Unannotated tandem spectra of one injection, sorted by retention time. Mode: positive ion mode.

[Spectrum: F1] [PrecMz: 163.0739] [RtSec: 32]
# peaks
77.0396 -> 8
91.0568 -> 10
103.0562 -> 11
105.0318 -> 47
117.0565 -> 6
120.0791 -> 13
153.0251 -> 7
163.0744 -> 100
$$$$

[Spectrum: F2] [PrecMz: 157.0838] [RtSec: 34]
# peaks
85.9441 -> 7
99.0422 -> 10
106.9720 -> 7
106.9908 -> 7
110.9761 -> 7
135.0462 -> 11
142.9678 -> 6
143.0099 -> 10
146.0464 -> 9
157.0847 -> 100
$$$$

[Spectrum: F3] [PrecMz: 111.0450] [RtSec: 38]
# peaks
83.0489 -> 8
87.0047 -> 7
91.8908 -> 16
96.0101 -> 12
111.0439 -> 100
$$$$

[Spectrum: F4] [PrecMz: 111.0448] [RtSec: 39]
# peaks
78.9997 -> 6
87.0056 -> 7
96.0107 -> 31
97.0120 -> 18
98.0105 -> 6
111.0446 -> 100
$$$$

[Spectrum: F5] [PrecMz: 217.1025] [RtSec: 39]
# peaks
105.0353 -> 11
106.0410 -> 4
112.9906 -> 4
144.1015 -> 4
148.9925 -> 4
151.0256 -> 5
153.0715 -> 4
156.9935 -> 4
158.0956 -> 4
163.0742 -> 4
175.1286 -> 4
179.0069 -> 7
182.0850 -> 5
185.0009 -> 4
188.0740 -> 4
199.1029 -> 4
203.0669 -> 5
204.0492 -> 10
206.0332 -> 4
207.0520 -> 6
215.0240 -> 17
217.1044 -> 100
$$$$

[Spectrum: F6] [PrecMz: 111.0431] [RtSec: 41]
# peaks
87.0036 -> 33
88.9501 -> 4
88.9990 -> 6
96.0108 -> 6
106.0083 -> 6
107.0006 -> 5
109.0195 -> 5
111.0438 -> 100
$$$$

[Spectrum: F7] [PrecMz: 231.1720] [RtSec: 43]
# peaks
85.0656 -> 24
86.0958 -> 100
87.0949 -> 35
101.0653 -> 21
105.0352 -> 37
128.1108 -> 27
132.0717 -> 35
144.0825 -> 21
154.0735 -> 25
158.0958 -> 22
165.0960 -> 26
169.1326 -> 34
175.0500 -> 20
185.1488 -> 27
186.0742 -> 29
196.1262 -> 35
198.0203 -> 30
209.0617 -> 21
214.0863 -> 23
215.0258 -> 26
215.0956 -> 81
231.1719 -> 95
$$$$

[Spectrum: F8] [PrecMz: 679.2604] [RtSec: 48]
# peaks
149.0590 -> 6
189.0409 -> 4
243.0386 -> 4
337.1056 -> 67
358.4401 -> 4
365.1351 -> 100
366.1410 -> 22
495.5672 -> 4
$$$$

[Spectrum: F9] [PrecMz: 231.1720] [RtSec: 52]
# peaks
86.0955 -> 38
87.1019 -> 12
97.0627 -> 14
98.0610 -> 12
106.0360 -> 11
116.0696 -> 15
132.0958 -> 14
136.0729 -> 10
160.0793 -> 10
160.1110 -> 16
167.9757 -> 15
185.1628 -> 16
197.0142 -> 19
200.0924 -> 14
203.1483 -> 12
209.0636 -> 15
209.2308 -> 13
210.0652 -> 10
213.1062 -> 10
218.0754 -> 20
220.0783 -> 13
231.1693 -> 100
$$$$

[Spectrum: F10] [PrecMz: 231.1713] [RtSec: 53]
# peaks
84.0722 -> 8
86.0831 -> 10
86.0947 -> 24
105.0359 -> 32
118.0863 -> 14
120.0797 -> 16
132.1001 -> 10
145.1322 -> 13
163.0504 -> 18
165.0557 -> 16
170.0948 -> 17
184.0938 -> 9
185.1723 -> 17
189.9427 -> 11
191.0169 -> 10
197.0132 -> 19
201.0825 -> 16
209.0619 -> 24
212.0905 -> 14
215.0210 -> 13
216.0503 -> 15
231.1687 -> 100
$$$$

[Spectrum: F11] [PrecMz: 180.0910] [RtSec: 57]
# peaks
79.0462 -> 7
108.0418 -> 6
115.0085 -> 7
118.0469 -> 15
118.0728 -> 7
127.0042 -> 6
134.9774 -> 5
141.0217 -> 5
142.0591 -> 11
143.0336 -> 9
143.1035 -> 8
144.0622 -> 28
154.0881 -> 6
171.0865 -> 57
175.2105 -> 10
180.0932 -> 100
$$$$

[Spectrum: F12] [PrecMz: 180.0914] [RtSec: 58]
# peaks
107.0882 -> 3
125.0963 -> 9
128.0490 -> 3
135.0515 -> 3
139.9690 -> 4
142.0602 -> 3
143.0737 -> 3
143.1059 -> 6
144.0637 -> 3
150.0798 -> 4
155.0368 -> 3
162.0807 -> 6
163.0710 -> 3
164.0783 -> 3
171.0481 -> 4
171.0866 -> 64
171.1247 -> 4
180.0919 -> 100
$$$$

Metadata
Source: Homo sapiens
Acquired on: maXis
Preparation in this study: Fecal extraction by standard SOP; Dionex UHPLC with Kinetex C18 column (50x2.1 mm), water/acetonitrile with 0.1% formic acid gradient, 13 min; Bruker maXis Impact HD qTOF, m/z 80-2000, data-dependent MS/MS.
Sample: material: feces
Title: Danone fermentation study
Repository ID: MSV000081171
